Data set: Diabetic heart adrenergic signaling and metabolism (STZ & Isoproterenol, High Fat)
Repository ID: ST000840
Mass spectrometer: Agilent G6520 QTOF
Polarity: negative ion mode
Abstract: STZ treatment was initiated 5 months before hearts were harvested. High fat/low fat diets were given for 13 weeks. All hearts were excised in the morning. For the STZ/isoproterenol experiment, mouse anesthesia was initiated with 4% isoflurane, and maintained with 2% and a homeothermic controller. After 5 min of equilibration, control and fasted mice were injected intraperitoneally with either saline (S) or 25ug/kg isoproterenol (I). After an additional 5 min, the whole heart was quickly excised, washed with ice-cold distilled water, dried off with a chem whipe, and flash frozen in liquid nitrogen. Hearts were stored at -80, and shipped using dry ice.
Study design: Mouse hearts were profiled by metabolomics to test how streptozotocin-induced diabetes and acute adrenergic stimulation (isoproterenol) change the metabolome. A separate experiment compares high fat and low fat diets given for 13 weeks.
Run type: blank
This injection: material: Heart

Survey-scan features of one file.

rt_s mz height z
237 327.220 2.1e3 1
237 285.087 1.8e3 -
238 330.041 3.9e3 1
238 355.189 3.0e3 1
238 157.114 2.4e3 -
238 304.222 2.2e3 -
238 499.274 1.5e3 -
239 795.469 3.1e3 1
239 128.063 3.0e3 -
239 218.023 2.6e3 -
239 265.163 1.7e3 -
240 773.552 5.0e3 1
240 832.619 3.2e3 -
240 291.181 1.5e3 -
241 507.254 5.0e3 1
241 243.185 3.5e3 1
241 193.150 1.6e3 -
242 243.183 4.4e3 1
242 483.256 3.3e3 1
242 701.532 2.0e3 1
242 443.114 1.7e3 -
243 212.162 1.8e3 -
244 642.463 3.8e3 1
244 797.470 2.3e3 -
244 101.018 2.0e3 -
245 297.126 2.6e3 -
245 824.515 1.9e3 1
245 789.529 1.5e3 -
245 531.285 1.5e3 -
245 532.281 1.4e3 -
246 441.114 3.2e3 -
246 383.277 2.1e3 1
246 895.585 1.9e3 -
247 135.001 3.9e3 -
247 411.278 2.5e3 -
247 412.273 2.3e3 -
247 121.058 2.1e3 -
247 787.563 1.9e3 -
247 871.585 1.5e3 -
247 331.189 1.5e3 -
248 839.533 4.6e3 -
248 497.102 3.0e3 1
248 174.022 2.0e3 -
248 793.485 1.9e3 1
249 815.504 6.5e3 -
249 819.506 4.1e3 1
249 249.138 2.5e3 -
249 341.146 2.4e3 -
249 146.072 2.4e3 -
249 375.199 2.3e3 -
249 695.439 1.6e3 1
250 216.025 6.0e3 -
250 766.507 3.6e3 1
250 341.140 2.3e3 1
251 226.006 5.9e3 1
251 85.024 4.0e3 -
251 897.599 3.4e3 -
251 826.528 3.2e3 1
251 188.984 2.7e3 -
251 874.458 2.4e3 1
251 71.009 2.2e3 -
251 131.029 1.8e3 -
252 284.083 3.3e3 -
252 852.542 2.6e3 1
252 108.039 2.0e3 -
252 391.340 1.9e3 -
253 181.061 5.6e3 -
253 353.326 4.7e3 1
253 297.147 4.3e3 -
253 285.085 2.6e3 1
253 416.196 1.8e3 -
253 327.215 1.8e3 -
253 876.487 1.6e3 -
253 721.455 1.5e3 -
254 59.010 6.3e3 -
254 327.211 2.4e3 -
254 1037.039 1.7e3 1
255 185.144 6.2e3 -
255 465.268 2.7e3 1
256 221.143 4.1e3 -
256 146.066 2.6e3 -
256 236.094 2.2e3 -
256 267.151 2.2e3 -
256 180.052 1.8e3 -
256 223.157 1.7e3 -
257 241.170 3.0e3 -
257 369.155 2.1e3 -
257 220.134 1.6e3 -
258 190.039 2.9e3 -
259 198.064 3.2e3 -
260 176.028 1.5e3 -
261 219.126 2.0e3 -
262 146.069 2.4e3 -
263 255.121 2.6e3 -
264 283.015 3.9e3 -
264 118.068 3.3e3 -
264 415.198 2.0e3 -
265 215.152 5.8e3 -
266 385.165 4.3e3 1
266 272.217 2.6e3 -
266 209.108 2.5e3 -
266 372.097 1.7e3 -
266 131.027 1.7e3 -
266 761.423 1.6e3 -
267 180.092 4.9e3 -
267 222.019 2.6e3 -
267 818.600 1.8e3 1
268 175.102 4.0e3 -
268 209.113 2.6e3 -
268 303.120 1.6e3 -
269 337.223 3.3e3 -
269 103.049 2.1e3 -
269 1092.104 2.0e3 -
269 487.291 1.9e3 -
269 141.120 1.9e3 -
269 139.104 1.8e3 -
269 209.139 1.6e3 -
269 417.190 1.5e3 -
270 242.145 4.0e3 -
270 365.325 3.8e3 1
270 577.350 3.2e3 1
270 361.221 2.5e3 -
270 156.055 2.5e3 -
270 611.264 2.5e3 1
270 611.345 2.1e3 1
270 387.175 1.8e3 -
270 633.484 1.7e3 -
271 269.200 3.2e3 -
271 573.375 2.9e3 1
272 318.990 2.0e3 -
273 486.285 5.0e3 -
273 592.370 3.7e3 -
273 309.162 3.4e3 -
273 359.105 1.8e3 -
273 608.360 1.7e3 -
273 780.494 1.5e3 -
274 609.350 5.1e3 1
274 163.066 4.9e3 -
274 599.210 4.3e3 -
274 132.037 3.9e3 -
274 465.123 3.5e3 1
274 275.988 3.2e3 -
274 265.167 3.0e3 -
274 269.948 2.1e3 -
274 1090.088 2.0e3 1
274 319.212 1.9e3 -
274 1132.967 1.8e3 1
275 406.141 5.6e3 -
275 422.212 1.9e3 1
275 277.002 1.4e3 -
276 253.131 4.4e3 -
276 339.311 4.3e3 1
276 262.032 1.9e3 -
276 544.429 1.9e3 -
276 390.131 1.5e3 -
276 921.599 1.4e3 1
277 407.144 2.9e3 -
277 342.134 2.4e3 -
277 600.212 2.1e3 -
277 496.253 1.8e3 -
278 353.217 4.1e3 1
278 349.188 2.9e3 -
278 243.185 2.1e3 -
278 479.157 1.5e3 -
279 173.108 6.1e3 1
279 285.083 4.7e3 -
279 263.025 4.2e3 -
279 377.069 3.1e3 -
279 314.226 2.7e3 -
279 271.089 2.6e3 -
279 218.986 1.9e3 -
279 172.979 1.6e3 -
279 377.213 1.5e3 -
280 142.058 4.0e3 -
280 375.201 3.6e3 -
280 241.167 3.3e3 -
280 411.184 3.0e3 -
280 1078.088 2.0e3 1
280 390.128 1.5e3 -
280 186.046 1.5e3 -
280 373.181 1.5e3 -
280 320.986 1.4e3 -
281 429.144 3.4e3 1
281 211.070 3.1e3 -
281 191.097 3.1e3 -
281 227.986 1.6e3 -
282 207.001 4.6e3 1
282 199.154 3.4e3 -
282 371.180 1.7e3 -
282 280.979 1.5e3 -
283 489.327 2.1e3 -
283 239.154 2.0e3 -
283 143.058 1.4e3 -
284 1008.609 2.5e3 1
284 239.151 1.5e3 -
285 205.077 3.4e3 -
285 233.001 3.4e3 -
285 222.077 2.3e3 -
285 107.038 2.3e3 -
285 126.896 2.3e3 -
